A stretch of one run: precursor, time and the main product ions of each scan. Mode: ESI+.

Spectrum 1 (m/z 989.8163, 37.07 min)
peak m/e Intensity
1 989.825 100
2 987.822 69
3 957.792 35
4 271.028 34
5 821.852 29
6 741.713 28
7 971.868 19
8 877.926 14
9 958.751 13
10 457.320 11
11 959.796 11
12 742.889 10
13 822.844 10
14 972.937 9
15 823.851 9
16 743.927 8
17 878.879 7
18 879.858 7
19 819.850 6
20 973.984 6
21 955.792 6
22 289.077 5

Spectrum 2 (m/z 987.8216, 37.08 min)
peak m/e Intensity
1 271.069 100
2 819.846 81
3 821.915 71
4 739.894 60
5 955.878 59
6 957.932 55
7 969.828 53
8 878.012 45
9 875.861 41
10 877.021 32
11 741.933 32
12 971.882 31
13 821.200 28
14 457.374 27
15 957.276 25
16 893.969 12
17 970.797 11
18 289.150 11
19 740.840 10
20 521.515 8
21 803.502 7
22 522.474 6

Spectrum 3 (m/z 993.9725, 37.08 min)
peak m/e Intensity
1 991.900 100
2 961.853 46
3 271.054 43
4 825.931 38
5 745.894 24
6 881.977 22
7 962.848 22
8 975.833 21
9 826.846 19
10 746.877 16
11 976.863 13
12 959.873 12
13 882.951 10
14 823.865 9
15 289.092 8
16 457.422 7
17 960.910 6
18 825.245 6
19 643.545 6
20 527.496 5
21 963.952 5
22 827.890 5

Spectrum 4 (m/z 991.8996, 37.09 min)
peak m/e Intensity
1 823.828 100
2 271.109 96
3 825.895 86
4 959.756 71
5 743.856 62
6 961.965 53
7 881.953 48
8 973.933 45
9 745.904 44
10 976.076 43
11 879.771 33
12 960.894 22
13 744.939 19
14 289.094 17
15 824.778 13
16 974.819 10
17 881.125 9
18 525.550 9
19 898.004 8
20 807.859 7
21 695.381 7
22 527.712 6

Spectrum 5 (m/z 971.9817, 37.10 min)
peak m/e Intensity
1 953.686 100
2 939.692 43
3 954.762 29
4 249.054 20
5 951.695 18
6 940.819 13
7 937.797 8
8 803.605 3
9 231.078 3

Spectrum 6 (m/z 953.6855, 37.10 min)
peak m/e Intensity
1 249.030 100
2 585.453 52
3 655.634 40
4 529.371 40
5 603.443 35
6 599.522 25
7 337.419 20
8 407.450 17
9 231.073 15
10 604.529 14
11 673.511 14
12 217.092 8
13 519.528 7
14 449.489 7
15 586.556 6
16 653.484 6
17 505.513 6
18 450.426 5
19 319.233 5
20 723.716 5
21 571.564 4
22 305.288 4

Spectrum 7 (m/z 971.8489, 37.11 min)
peak m/e Intensity
1 953.802 100
2 939.776 41
3 952.995 36
4 951.753 31
5 249.056 28
6 937.763 19
7 954.795 17
8 938.895 14
9 803.435 7
10 940.744 6
11 231.119 4
12 217.102 2

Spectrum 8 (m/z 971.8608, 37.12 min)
peak m/e Intensity
1 953.754 100
2 951.651 94
3 937.772 50
4 249.161 45
5 939.783 40
6 952.833 39
7 954.732 27
8 938.900 16
9 940.717 13
10 231.100 6
11 603.579 4
12 803.667 3
13 604.539 3
14 449.708 3
15 621.505 3
16 585.064 3
17 571.698 2

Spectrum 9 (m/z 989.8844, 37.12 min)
peak m/e Intensity
1 987.773 100
2 957.826 57
3 270.998 56
4 821.787 41
5 741.940 35
6 958.903 28
7 971.871 25
8 877.738 25
9 822.789 22
10 457.407 21
11 823.889 19
12 972.876 18
13 742.913 17
14 959.928 15
15 743.838 14
16 878.810 13
17 879.942 12
18 973.896 10
19 955.816 9
20 289.037 9
21 643.592 9
22 803.731 7

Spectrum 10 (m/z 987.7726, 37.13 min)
peak m/e Intensity
1 271.114 100
2 955.813 89
3 739.901 78
4 741.711 72
5 821.820 66
6 819.791 57
7 957.764 54
8 875.828 47
9 971.581 38
10 969.885 32
11 820.996 30
12 877.846 27
13 956.814 20
14 893.924 16
15 876.942 12
16 289.099 11
17 803.945 11
18 521.652 8
19 802.667 7
20 625.445 6
21 835.671 6
22 801.820 5

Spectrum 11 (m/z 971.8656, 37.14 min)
peak m/e Intensity
1 953.677 100
2 939.755 40
3 951.775 24
4 249.048 23
5 954.688 21
6 952.899 16
7 937.854 11
8 940.741 9
9 939.046 9
10 231.055 3
11 803.733 3

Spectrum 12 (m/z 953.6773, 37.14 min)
peak m/e Intensity
1 249.030 100
2 603.495 42
3 529.418 40
4 655.538 39
5 585.494 34
6 599.368 28
7 231.148 19
8 586.477 17
9 673.627 16
10 571.627 11
11 405.448 10
12 217.138 9
13 604.357 6
14 653.441 6
15 505.472 6
16 530.294 6
17 305.056 5
18 435.491 4
19 654.801 4
20 672.841 3
21 389.414 3
22 561.615 3

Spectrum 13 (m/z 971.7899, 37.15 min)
peak m/e Intensity
1 953.730 100
2 951.701 52
3 939.765 49
4 249.103 23
5 952.746 23
6 937.652 22
7 954.838 17
8 938.721 15
9 940.819 7
10 803.741 5
11 231.089 4
12 859.893 2
13 603.255 2
14 804.711 2

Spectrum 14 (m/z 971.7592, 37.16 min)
peak m/e Intensity
1 953.883 100
2 951.618 94
3 939.729 64
4 952.884 52
5 937.645 47
6 249.003 44
7 954.778 30
8 938.759 27
9 940.716 8
10 231.124 6
11 603.515 6
12 250.010 4
13 803.613 3
14 589.747 2
15 858.927 2
16 529.524 2
17 604.621 2
18 858.079 2

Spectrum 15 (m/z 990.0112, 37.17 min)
peak m/e Intensity
1 987.771 100
2 271.048 64
3 957.908 58
4 821.789 49
5 741.869 35
6 823.868 28
7 971.831 28
8 959.909 27
9 958.875 26
10 822.824 24
11 742.906 21
12 877.811 21
13 743.961 20
14 457.471 18
15 879.804 16
16 972.764 15
17 973.737 15
18 289.018 13
19 955.835 12
20 878.840 11
21 643.587 9
22 523.588 8

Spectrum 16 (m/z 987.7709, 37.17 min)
peak m/e Intensity
1 955.688 100
2 957.898 90
3 819.843 90
4 271.022 76
5 739.895 64
6 969.797 55
7 821.923 53
8 741.864 43
9 457.476 43
10 971.831 42
11 875.913 41
12 821.026 34
13 878.118 28
14 877.396 24
15 740.761 23
16 970.955 21
17 289.113 19
18 521.501 18
19 523.487 15
20 956.361 9
21 801.822 9
22 894.129 8

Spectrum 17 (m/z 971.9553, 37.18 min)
peak m/e Intensity
1 953.748 100
2 939.872 46
3 951.799 35
4 954.825 32
5 953.007 26
6 248.964 25
7 937.778 15
8 940.936 12
9 938.965 10
10 231.032 3
11 803.794 2

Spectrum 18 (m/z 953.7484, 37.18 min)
peak m/e Intensity
1 249.126 100
2 585.521 43
3 529.271 40
4 655.523 40
5 603.473 35
6 599.404 22
7 586.506 14
8 673.602 14
9 230.969 14
10 604.468 12
11 653.645 7
12 449.521 5
13 216.987 5
14 530.422 5
15 571.446 5
16 250.171 5
17 305.126 5
18 404.728 4
19 505.462 4
20 253.312 4
21 427.496 4
22 605.442 4

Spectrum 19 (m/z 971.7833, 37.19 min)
peak m/e Intensity
1 951.735 100
2 953.801 89
3 952.918 60
4 937.709 51
5 939.827 49
6 249.106 48
7 954.672 44
8 938.802 18
9 940.773 11
10 951.116 7
11 804.150 6
12 603.410 6
13 231.049 5
14 604.591 4
15 250.154 3
16 251.078 2
17 217.065 2

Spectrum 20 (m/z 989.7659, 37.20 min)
peak m/e Intensity
1 987.870 100
2 270.977 57
3 957.782 50
4 821.872 48
5 741.815 39
6 971.792 27
7 877.879 25
8 958.800 23
9 822.824 20
10 972.893 17
11 742.875 16
12 457.471 15
13 878.928 14
14 523.478 11
15 955.840 11
16 289.070 10
17 643.439 8
18 956.762 8
19 820.938 7
20 959.893 7
21 823.754 7
22 743.971 7

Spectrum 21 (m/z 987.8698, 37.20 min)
peak m/e Intensity
1 271.099 100
2 821.873 82
3 819.870 66
4 955.686 58
5 739.847 56
6 957.919 49
7 741.929 45
8 820.701 38
9 457.316 35
10 801.795 29
11 969.929 28
12 877.037 24
13 875.863 23
14 740.872 21
15 971.897 21
16 289.049 14
17 956.752 12
18 521.391 12
19 803.881 10
20 878.068 9
21 257.146 9
22 971.140 9

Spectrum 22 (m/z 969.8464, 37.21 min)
peak m/e Intensity
1 951.747 100
2 949.692 100
3 950.708 63
4 935.745 46
5 937.756 44
6 249.063 38
7 936.728 28
8 952.782 14
9 603.385 10
10 231.027 6
11 938.818 5
12 585.464 3
13 621.445 3
14 453.460 3
15 604.371 2
16 799.810 2

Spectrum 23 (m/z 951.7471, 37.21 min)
peak m/e Intensity
1 249.029 100
2 603.364 88
3 585.489 83
4 604.490 23
5 529.472 21
6 586.533 21
7 571.458 16
8 231.089 16
9 449.407 14
10 651.577 11
11 435.473 10
12 653.521 9
13 405.385 8
14 655.540 8
15 217.059 7
16 530.437 6
17 673.503 6
18 867.858 6
19 305.149 5
20 669.514 5
21 347.188 5
22 652.460 5

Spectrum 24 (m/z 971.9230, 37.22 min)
peak m/e Intensity
1 953.754 100
2 939.791 44
3 951.659 35
4 954.768 25
5 249.119 23
6 952.734 16
7 937.766 14
8 940.782 12
9 938.689 8
10 231.084 3
11 803.711 3

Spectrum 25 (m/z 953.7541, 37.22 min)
peak m/e Intensity
1 249.043 100
2 585.441 42
3 603.447 32
4 529.230 30
5 655.509 29
6 586.453 16
7 599.359 15
8 231.063 15
9 673.541 15
10 337.339 15
11 604.474 13
12 653.596 12
13 505.422 6
14 217.053 6
15 571.415 5
16 605.544 5
17 305.183 5
18 656.377 4
19 519.535 4
20 253.147 3
21 600.425 3
22 449.406 3

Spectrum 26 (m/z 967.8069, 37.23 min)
peak m/e Intensity
1 949.612 100
2 935.768 40
3 249.047 18
4 947.756 16
5 950.781 10
6 933.799 8
7 603.359 7
8 934.959 7
9 936.617 6
10 585.484 3
11 231.074 3
12 621.493 2
13 799.708 2

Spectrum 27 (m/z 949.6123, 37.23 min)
peak m/e Intensity
1 249.051 100
2 603.409 93
3 585.407 84
4 529.364 20
5 231.107 19
6 449.535 18
7 571.497 16
8 401.330 16
9 651.600 15
10 435.490 14
11 669.461 11
12 586.484 10
13 337.377 10
14 701.875 9
15 604.318 9
16 385.657 7
17 649.442 6
18 217.112 6
19 305.176 6
20 402.669 5
21 853.618 5
22 701.144 5

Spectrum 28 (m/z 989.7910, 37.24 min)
peak m/e Intensity
1 987.802 100
2 821.604 46
3 957.872 45
4 271.013 43
5 741.901 35
6 877.782 24
7 971.864 24
8 822.828 23
9 958.848 21
10 742.910 18
11 972.821 15
12 457.540 13
13 878.829 12
14 955.798 10
15 959.823 9
16 823.883 8
17 289.076 7
18 956.921 6
19 643.580 6
20 523.464 6
21 743.860 6
22 803.794 6

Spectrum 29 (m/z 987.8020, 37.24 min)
peak m/e Intensity
1 987.804 100
2 955.713 36
3 819.842 28
4 821.817 25
5 741.971 24
6 271.102 21
7 457.495 20
8 739.938 18
9 957.798 14
10 875.872 13
11 969.831 12
12 877.860 11
13 971.860 10
14 820.942 10
15 289.108 7
16 957.013 6
17 521.473 5
18 740.890 4
19 801.895 4
20 971.125 3
21 833.882 3
22 803.911 3

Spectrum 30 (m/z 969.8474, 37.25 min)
peak m/e Intensity
1 949.690 100
2 951.782 87
3 950.729 63
4 935.692 51
5 937.755 45
6 249.006 39
7 936.704 27
8 952.863 13
9 603.512 9
10 231.135 6
11 938.862 5
12 585.441 4
13 621.451 4
14 589.477 3
15 604.479 3
16 217.049 2

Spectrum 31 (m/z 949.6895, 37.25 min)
peak m/e Intensity
1 585.466 100
2 603.404 92
3 249.043 82
4 571.445 22
5 231.170 20
6 604.560 19
7 529.357 16
8 651.562 16
9 586.471 16
10 701.878 13
11 867.599 10
12 217.054 8
13 305.130 7
14 337.314 7
15 435.466 7
16 669.305 6
17 741.588 6
18 572.454 6
19 823.408 5
20 530.630 5
21 853.706 5
22 345.415 4

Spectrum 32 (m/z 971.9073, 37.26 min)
peak m/e Intensity
1 953.743 100
2 951.806 47
3 939.788 45
4 952.932 33
5 249.032 26
6 937.779 23
7 954.678 22
8 940.781 11
9 938.847 10
10 231.120 4
11 803.787 3
12 603.505 2

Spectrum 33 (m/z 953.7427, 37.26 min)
peak m/e Intensity
1 249.142 100
2 585.371 35
3 603.338 33
4 529.321 28
5 655.500 27
6 231.129 21
7 599.443 18
8 586.473 14
9 337.406 14
10 673.482 14
11 604.380 12
12 571.469 9
13 449.423 8
14 217.074 7
15 653.569 6
16 435.503 6
17 671.453 5
18 605.450 5
19 587.469 5
20 250.225 5
21 530.354 4
22 656.633 4

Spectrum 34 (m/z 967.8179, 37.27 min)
peak m/e Intensity
1 949.769 100
2 935.805 51
3 949.126 33
4 249.097 26
5 947.800 23
6 950.642 17
7 603.411 10
8 935.065 10
9 936.845 9
10 933.744 9
11 231.191 4
12 585.394 3
13 621.512 3
14 799.675 2

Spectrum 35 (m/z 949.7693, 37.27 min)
peak m/e Intensity
1 249.000 100
2 585.480 99
3 603.356 98
4 403.441 45
5 529.365 20
6 230.985 19
7 571.473 18
8 651.474 15
9 604.478 10
10 449.508 9
11 217.002 9
12 867.620 9
13 701.739 7
14 699.700 7
15 767.593 6
16 586.528 6
17 305.204 6
18 853.746 5
19 649.554 5
20 669.602 5
21 741.667 4
22 219.184 4

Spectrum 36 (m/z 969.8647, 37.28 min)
peak m/e Intensity
1 949.781 100
2 951.752 70
3 950.802 58
4 935.795 49
5 249.037 37
6 937.825 36
7 936.789 25
8 603.433 10
9 952.683 9
10 231.169 5
11 585.523 4
12 938.860 4
13 604.447 3
14 801.839 3
15 217.034 2
16 621.539 2
17 799.748 2

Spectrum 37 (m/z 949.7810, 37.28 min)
peak m/e Intensity
1 249.021 100
2 585.443 82
3 603.442 79
4 529.297 20
5 586.452 18
6 604.475 14
7 231.090 14
8 571.500 13
9 651.566 12
10 435.384 11
11 404.449 11
12 867.672 8
13 305.097 8
14 701.832 8
15 652.378 7
16 250.188 6
17 345.367 5
18 868.528 5
19 217.017 5
20 669.641 4
21 347.397 3
22 853.739 3

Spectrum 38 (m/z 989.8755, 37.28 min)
peak m/e Intensity
1 987.769 100
2 271.082 44
3 821.895 38
4 957.812 37
5 741.787 31
6 971.810 25
7 958.805 21
8 877.967 20
9 457.455 14
10 742.900 13
11 822.860 13
12 972.865 12
13 959.854 11
14 823.916 11
15 955.768 10
16 878.927 9
17 819.879 8
18 957.018 8
19 821.040 8
20 643.403 7
21 523.505 7
22 289.069 7

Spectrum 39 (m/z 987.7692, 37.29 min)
peak m/e Intensity
1 819.857 100
2 955.823 94
3 739.760 67
4 271.046 57
5 821.816 56
6 957.858 53
7 741.856 35
8 876.039 31
9 971.904 26
10 969.904 26
11 877.761 25
12 457.525 23
13 956.837 15
14 893.970 15
15 820.784 15
16 289.117 15
17 801.786 15
18 876.826 11
19 740.741 11
20 521.275 10
21 970.871 9
22 257.163 6

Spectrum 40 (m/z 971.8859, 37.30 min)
peak m/e Intensity
1 953.774 100
2 951.769 58
3 939.765 40
4 952.955 34
5 249.047 27
6 937.740 24
7 954.689 21
8 938.961 19
9 940.790 11
10 231.044 5
11 803.778 3
12 603.485 2

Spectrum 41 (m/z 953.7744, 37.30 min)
peak m/e Intensity
1 249.012 100
2 603.461 44
3 585.458 39
4 529.291 36
5 655.696 32
6 599.442 17
7 604.538 15
8 231.068 15
9 673.621 12
10 586.526 11
11 605.523 7
12 449.455 7
13 571.575 7
14 587.543 6
15 505.406 6
16 217.046 6
17 653.536 5
18 530.247 5
19 250.091 5
20 671.501 5
21 723.750 4
22 435.510 4

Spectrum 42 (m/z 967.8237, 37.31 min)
peak m/e Intensity
1 949.723 100
2 935.830 46
3 249.050 23
4 947.806 21
5 948.917 18
6 950.691 18
7 933.737 11
8 935.047 10
9 603.446 7
10 936.745 7
11 231.073 3
12 585.531 3
13 621.444 3
14 589.454 2

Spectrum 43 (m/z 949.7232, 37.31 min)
peak m/e Intensity
1 603.382 100
2 249.040 90
3 585.448 87
4 529.397 28
5 401.428 22
6 231.109 17
7 651.468 16
8 571.433 13
9 586.505 13
10 449.468 13
11 435.432 11
12 217.067 9
13 305.131 7
14 701.891 7
15 767.545 6
16 867.723 6
17 669.455 6
18 699.806 6
19 797.468 5
20 247.284 5
21 604.429 5
22 727.674 4

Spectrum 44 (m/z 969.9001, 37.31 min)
peak m/e Intensity
1 949.777 100
2 950.901 69
3 951.722 50
4 935.789 45
5 249.073 35
6 937.785 33
7 936.782 29
8 952.692 10
9 603.438 8
10 231.060 6
11 938.726 4
12 604.549 3
13 589.477 3
14 585.455 3
15 217.133 2
16 453.401 2
17 799.615 2
18 621.506 2

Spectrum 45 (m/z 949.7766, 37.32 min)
peak m/e Intensity
1 249.048 100
2 603.439 97
3 585.476 95
4 651.450 22
5 529.263 22
6 230.972 17
7 604.551 16
8 571.484 16
9 586.536 14
10 404.473 14
11 435.377 14
12 669.453 12
13 449.395 11
14 305.133 8
15 701.846 6
16 530.324 5
17 823.581 5
18 867.815 5
19 572.678 4
20 595.397 4
21 741.610 4
22 347.326 4

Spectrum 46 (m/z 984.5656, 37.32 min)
peak m/e Intensity
1 965.741 100
2 947.880 57
3 964.699 49
4 966.788 43
5 643.514 31
6 946.875 27
7 929.718 25
8 982.901 22
9 641.574 13
10 704.779 11
11 953.929 8
12 930.594 8
13 444.353 7
14 381.386 7
15 847.489 6
16 432.116 6
17 855.790 6
18 249.270 6
19 610.497 6
20 551.737 6
21 309.045 5
22 981.676 5

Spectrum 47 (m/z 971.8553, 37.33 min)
peak m/e Intensity
1 953.703 100
2 951.765 67
3 952.904 42
4 939.856 40
5 249.078 32
6 937.786 30
7 939.075 20
8 954.820 20
9 940.903 9
10 231.078 4
11 603.457 3
12 216.976 2
13 803.705 2

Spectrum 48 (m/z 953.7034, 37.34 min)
peak m/e Intensity
1 249.055 100
2 585.463 43
3 603.473 42
4 529.307 21
5 599.500 20
6 231.097 20
7 655.629 20
8 604.500 19
9 673.452 16
10 586.480 16
11 530.348 9
12 605.308 8
13 216.966 6
14 653.610 6
15 571.489 5
16 305.073 5
17 587.424 5
18 572.465 5
19 654.515 4
20 449.376 4
21 652.476 4
22 251.100 3

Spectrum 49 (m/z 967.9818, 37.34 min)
peak m/e Intensity
1 949.795 100
2 935.793 48
3 249.055 24
4 950.831 24
5 947.687 19
6 948.746 13
7 936.794 11
8 933.727 10
9 603.427 7
10 934.842 5
11 231.063 4
12 585.449 3
13 621.429 2
14 589.539 2

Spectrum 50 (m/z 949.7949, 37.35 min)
peak m/e Intensity
1 585.457 100
2 249.024 99
3 603.427 86
4 529.356 27
5 231.149 22
6 337.390 17
7 651.427 16
8 571.440 13
9 604.440 12
10 345.406 9
11 305.214 7
12 435.442 7
13 701.803 7
14 217.013 7
15 402.492 6
16 586.524 6
17 699.983 6
18 741.467 6
19 669.388 6
20 652.669 6
21 347.420 5
22 867.560 5

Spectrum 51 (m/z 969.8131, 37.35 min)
peak m/e Intensity
1 949.762 100
2 950.758 59
3 951.747 58
4 935.720 46
5 249.079 33
6 937.780 29
7 936.787 26
8 603.479 7
9 952.690 6
10 231.061 6
11 585.446 3
12 938.810 3
13 621.444 3
14 604.412 2
15 217.026 2

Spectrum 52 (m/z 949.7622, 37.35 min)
peak m/e Intensity
1 248.995 100
2 603.415 88
3 585.496 83
4 529.396 23
5 586.511 20
6 231.074 17
7 604.466 17
8 571.407 13
9 449.466 12
10 435.392 11
11 651.547 11
12 404.444 10
13 701.925 9
14 305.151 8
15 867.802 7
16 823.636 7
17 337.391 6
18 216.976 6
19 595.524 5
20 587.462 5
21 250.057 5
22 652.464 5

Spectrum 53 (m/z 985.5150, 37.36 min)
peak m/e Intensity
1 643.590 100
2 965.969 29
3 966.806 26
4 642.922 20
5 819.810 19
6 947.573 16
7 983.392 13
8 875.853 12
9 739.993 12
10 955.786 10
11 967.535 9
12 737.610 9
13 964.981 9
14 611.383 7
15 984.001 7
16 271.118 7
17 893.917 5
18 954.801 5
19 401.338 5
20 738.824 5
21 890.901 4
22 969.783 4

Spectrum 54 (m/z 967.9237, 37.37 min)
peak m/e Intensity
1 949.707 100
2 935.718 46
3 950.717 26
4 947.685 24
5 249.032 23
6 948.642 13
7 936.752 13
8 933.797 9
9 603.409 9
10 934.836 7
11 585.570 3
12 231.042 3
13 621.362 3

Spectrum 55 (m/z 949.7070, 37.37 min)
peak m/e Intensity
1 249.067 100
2 603.392 99
3 585.401 86
4 529.457 25
5 401.495 20
6 449.443 17
7 231.036 14
8 651.451 13
9 586.469 13
10 571.438 12
11 337.414 9
12 435.492 8
13 604.405 8
14 669.263 7
15 700.007 7
16 305.126 7
17 741.473 7
18 404.697 6
19 217.078 6
20 701.904 6
21 667.475 5
22 595.556 4

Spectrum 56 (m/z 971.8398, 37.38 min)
peak m/e Intensity
1 953.766 100
2 951.776 80
3 952.960 55
4 939.826 44
5 937.810 37
6 249.031 35
7 938.912 22
8 954.802 13
9 940.873 5
10 231.012 5
11 803.874 3
12 603.535 3
13 217.091 2

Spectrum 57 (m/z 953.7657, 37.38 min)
peak m/e Intensity
1 249.080 100
2 603.375 41
3 585.403 36
4 655.481 27
5 529.441 27
6 586.547 22
7 231.076 22
8 604.386 16
9 337.369 14
10 405.488 14
11 673.330 12
12 599.521 12
13 653.534 9
14 587.492 9
15 605.405 9
16 505.572 8
17 217.146 8
18 404.488 7
19 530.525 6
20 571.473 6
21 449.507 5
22 305.229 5

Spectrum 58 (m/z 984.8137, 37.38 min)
peak m/e Intensity
1 965.702 100
2 643.441 67
3 947.798 39
4 966.771 34
5 929.786 14
6 947.007 12
7 717.868 12
8 965.053 11
9 621.294 9
10 368.816 9
11 963.040 8
12 950.831 8
13 253.246 7
14 738.169 7
15 953.783 6
16 817.780 6
17 618.549 6
18 705.278 6
19 601.877 5
20 968.838 5
21 948.996 5
22 615.934 5

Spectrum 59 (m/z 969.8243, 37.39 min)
peak m/e Intensity
1 949.716 100
2 950.706 64
3 951.763 58
4 935.736 49
5 249.091 34
6 936.710 26
7 937.751 25
8 603.398 8
9 952.802 6
10 231.002 4
11 585.470 3
12 938.853 3
13 604.485 3

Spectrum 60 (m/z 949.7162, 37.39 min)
peak m/e Intensity
1 603.362 100
2 249.052 98
3 585.438 89
4 403.477 44
5 529.291 23
6 604.474 22
7 651.501 18
8 571.483 17
9 586.481 16
10 449.452 13
11 231.049 13
12 435.426 13
13 305.087 10
14 345.339 10
15 867.700 8
16 741.612 7
17 669.597 7
18 385.420 7
19 652.560 7
20 605.589 7
21 853.730 6
22 701.770 5

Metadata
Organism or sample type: Halalkaliarchaeum desulfuricum
Mass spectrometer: LTQ XL
Study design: Intact polar lipids of halo(alkali)philic archaea from hypersaline lakes were profiled, one run per strain. The design is a survey of lipid composition across species, with no experimental treatment.
Preparation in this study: Freeze-dried biomass extracted by modified Bligh-Dyer, redissolved in hexane:isopropanol:water, analysed by normal-phase HPLC-ion trap MS (LTQ XL).
This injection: material: archaeal biomass lipid extract; setting: hypersaline lake isolate
Title: Lipidome of archaea From Hypersaline Lakes2
Accession: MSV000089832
